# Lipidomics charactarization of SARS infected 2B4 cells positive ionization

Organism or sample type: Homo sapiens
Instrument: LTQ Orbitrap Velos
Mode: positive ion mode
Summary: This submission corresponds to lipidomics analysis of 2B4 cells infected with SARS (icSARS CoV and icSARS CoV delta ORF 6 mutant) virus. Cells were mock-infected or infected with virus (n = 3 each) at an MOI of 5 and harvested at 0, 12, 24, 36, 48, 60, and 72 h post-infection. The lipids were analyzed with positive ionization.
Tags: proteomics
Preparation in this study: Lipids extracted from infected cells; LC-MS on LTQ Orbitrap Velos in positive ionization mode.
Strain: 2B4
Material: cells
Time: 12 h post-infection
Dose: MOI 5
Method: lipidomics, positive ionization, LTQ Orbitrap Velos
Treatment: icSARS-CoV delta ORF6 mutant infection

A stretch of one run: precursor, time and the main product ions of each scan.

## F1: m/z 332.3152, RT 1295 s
# Mass	Rel. Int.
122.024	12.6
240.214	5.7
270.302	2.3
276.147	0.7
284.255	10.2
296.364	0.7
313.247	1.1
314.268	10.9
315.233	5.7
332.311	100.0

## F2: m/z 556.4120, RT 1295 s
# Mass	Rel. Int.
104.070	4.2
115.075	4.8
169.085	2.9
181.084	2.5
197.079	10.5
241.105	4.8
270.277	100.0
297.167	32.9
374.214	4.3
556.412	24.3

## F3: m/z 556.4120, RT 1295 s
# Mass	Rel. Int.
197.025	3.0
241.048	3.1
270.254	100.0
286.245	2.5
297.126	62.4
374.191	10.6
415.269	6.1
500.356	3.7
538.319	6.3
539.384	10.0

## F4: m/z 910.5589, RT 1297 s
# Mass	Rel. Int.
282.977	8.8
509.269	11.0
650.483	54.2
725.346	63.5
763.436	21.5
781.352	100.0
819.452	37.8
836.798	8.3
837.590	61.6
875.435	23.7

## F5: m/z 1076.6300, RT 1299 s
# Mass	Rel. Int.
265.182	6.7
266.185	4.4
549.373	10.0
550.284	18.2
551.362	7.2
833.480	9.4
834.484	52.4
835.475	100.0
1058.570	4.6
1059.585	9.2

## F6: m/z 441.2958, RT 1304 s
# Mass	Rel. Int.
195.116	23.9
231.129	41.9
288.266	23.2
315.158	40.2
329.163	37.6
357.206	24.0
368.238	51.1
385.231	100.0
423.288	59.5
441.294	93.4

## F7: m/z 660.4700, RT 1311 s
# Mass	Rel. Int.
184.072	100.0
251.126	84.3
252.129	87.1
253.131	32.7
307.188	66.2
308.191	87.2
309.194	46.3
400.180	26.8
401.183	29.2
513.308	23.4

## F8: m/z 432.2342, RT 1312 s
# Mass	Rel. Int.
147.079	52.6
171.137	100.0
172.140	86.4
233.149	46.1
273.219	60.0
279.190	68.8
299.198	26.6
315.227	82.6
316.230	26.1
385.304	53.3

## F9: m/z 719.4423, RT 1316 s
# Mass	Rel. Int.
366.216	3.3
478.148	5.8
488.225	18.7
516.226	12.9
534.242	17.8
544.279	100.0
545.029	4.1
590.166	5.9
600.378	19.6
656.436	10.6

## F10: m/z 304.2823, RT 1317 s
# Mass	Rel. Int.
74.079	8.1
122.037	100.0
123.080	13.5
248.225	15.8
256.324	94.5
257.307	11.6
258.223	53.7
285.266	11.1
286.223	90.7
287.198	62.7

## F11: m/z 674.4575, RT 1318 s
# Mass	Rel. Int.
184.072	100.0
221.115	9.4
251.126	34.4
267.120	45.8
307.188	23.9
323.182	24.7
415.171	26.3
433.181	15.9
471.236	7.7
657.896	11.3

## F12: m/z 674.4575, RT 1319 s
# Mass	Rel. Int.
183.992	2.4
433.115	3.7
489.195	32.5
527.278	4.7
544.065	2.5
545.259	100.0
601.278	28.0
639.472	3.9
656.258	10.8
657.343	15.1
